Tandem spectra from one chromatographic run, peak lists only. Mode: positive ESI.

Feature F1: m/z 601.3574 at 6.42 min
150.155 (0.496) | 267.919 (0.336) | 317.245 (0.294) | 319.248 (0.286) | 320.245 (0.386) | 320.736 (0.319) | 329.233 (0.496) | 433.253 (0.420) | 537.490 (1.000) | 538.495 (0.395) | 598.721 (0.219) | 599.625 (0.244)

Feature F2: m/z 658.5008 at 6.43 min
151.101 (0.153) | 207.101 (0.209) | 225.118 (0.349) | 343.283 (0.187) | 377.268 (0.215) | 432.306 (0.218) | 434.335 (0.231) | 435.321 (0.175) | 437.298 (0.159) | 489.399 (0.801) | 490.410 (0.281) | 545.448 (0.184) | 546.472 (0.474) | 547.484 (0.203) | 549.435 (1.000) | 601.553 (0.798) | 602.544 (0.159) | 656.617 (0.655)

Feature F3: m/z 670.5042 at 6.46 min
334.243 (0.122) | 428.388 (0.057) | 446.406 (0.463) | 447.409 (0.116) | 558.570 (1.000) | 559.574 (0.325) | 560.577 (0.061)

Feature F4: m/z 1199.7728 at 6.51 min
219.246 (0.599) | 575.638 (0.935) | 576.628 (0.889) | 577.642 (0.175) | 645.703 (0.175) | 647.713 (0.323) | 649.711 (0.230) | 670.740 (0.226) | 676.592 (0.212) | 899.922 (0.336) | 900.918 (0.221) | 901.936 (0.175) | 921.914 (0.871) | 922.904 (0.788) | 923.932 (0.198) | 943.494 (0.258) | 1197.176 (0.267) | 1198.189 (1.000)

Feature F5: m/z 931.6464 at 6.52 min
869.921 (0.120) | 870.931 (0.066) | 928.007 (0.060) | 928.958 (0.108) | 929.976 (1.000)

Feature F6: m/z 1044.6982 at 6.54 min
322.295 (0.264) | 329.251 (0.221) | 340.314 (0.453) | 341.315 (0.211) | 358.325 (0.239) | 368.313 (0.375) | 386.333 (0.218) | 393.295 (0.287) | 432.354 (0.315) | 575.629 (1.000) | 576.630 (0.646) | 700.658 (0.202) | 812.811 (0.308) | 924.971 (0.188) | 925.973 (0.216) | 985.018 (0.414) | 986.021 (0.246) | 1043.055 (0.487)

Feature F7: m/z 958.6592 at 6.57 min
257.206 (0.345) | 285.208 (0.395) | 296.269 (0.377) | 303.227 (0.548) | 314.284 (0.427) | 331.230 (0.326) | 342.289 (0.353) | 349.249 (0.807) | 388.308 (0.452) | 406.327 (0.445) | 614.572 (0.468) | 726.737 (0.511) | 786.774 (0.336) | 838.900 (0.306) | 898.936 (1.000) | 899.948 (0.470) | 901.907 (0.467) | 956.972 (0.483)

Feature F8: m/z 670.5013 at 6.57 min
177.153 (0.116) | 333.316 (0.128) | 334.237 (0.154) | 345.359 (0.109) | 389.363 (0.128) | 428.389 (0.081) | 446.400 (0.655) | 447.407 (0.230) | 451.368 (0.093) | 558.563 (1.000) | 559.575 (0.344) | 601.569 (0.321) | 602.558 (0.091) | 666.740 (0.086) | 667.353 (0.096) | 667.698 (0.084) | 668.370 (0.137) | 668.726 (0.132)

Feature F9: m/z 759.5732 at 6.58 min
319.234 (0.087) | 358.354 (0.069) | 403.395 (0.079) | 423.343 (0.066) | 431.394 (0.251) | 432.385 (0.147) | 515.556 (0.295) | 516.555 (0.089) | 533.499 (0.085) | 535.505 (0.192) | 536.513 (0.097) | 645.664 (0.225) | 646.669 (0.111) | 647.671 (0.314) | 648.667 (0.126) | 756.788 (0.151) | 757.293 (0.137) | 757.827 (1.000)

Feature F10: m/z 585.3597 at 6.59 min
283.265 (0.093) | 312.282 (0.152) | 313.290 (0.882) | 314.292 (0.395) | 315.295 (0.134) | 324.319 (0.093) | 341.329 (0.249) | 342.332 (0.449) | 345.282 (0.125) | 362.307 (0.293) | 418.388 (0.596) | 419.390 (0.098) | 474.471 (1.000) | 475.477 (0.243) | 529.621 (0.089) | 530.552 (0.361) | 582.639 (0.159) | 583.665 (0.222)

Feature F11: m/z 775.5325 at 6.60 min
391.411 (0.066) | 477.362 (0.077) | 495.390 (0.095) | 533.449 (0.099) | 551.472 (0.305) | 552.473 (0.157) | 589.530 (0.124) | 603.591 (0.061) | 607.550 (0.084) | 608.547 (0.091) | 663.632 (1.000) | 664.637 (0.367) | 665.639 (0.171) | 717.772 (0.072) | 719.711 (0.164) | 771.843 (0.059) | 772.824 (0.080) | 773.836 (0.120)

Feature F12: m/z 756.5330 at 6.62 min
150.180 (0.315) | 253.158 (0.147) | 263.182 (0.137) | 271.175 (0.134) | 402.366 (0.130) | 515.551 (0.241) | 535.505 (0.254) | 575.618 (0.130) | 626.410 (0.130) | 645.669 (0.261) | 646.658 (0.281) | 646.974 (0.140) | 647.674 (1.000) | 648.662 (0.321) | 659.592 (0.137) | 690.833 (0.392) | 753.812 (0.398) | 754.833 (0.224)

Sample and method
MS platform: micrOTOF-Q II
Sample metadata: run type: blank
Title: Tomato Plant 3D Swabs with controls
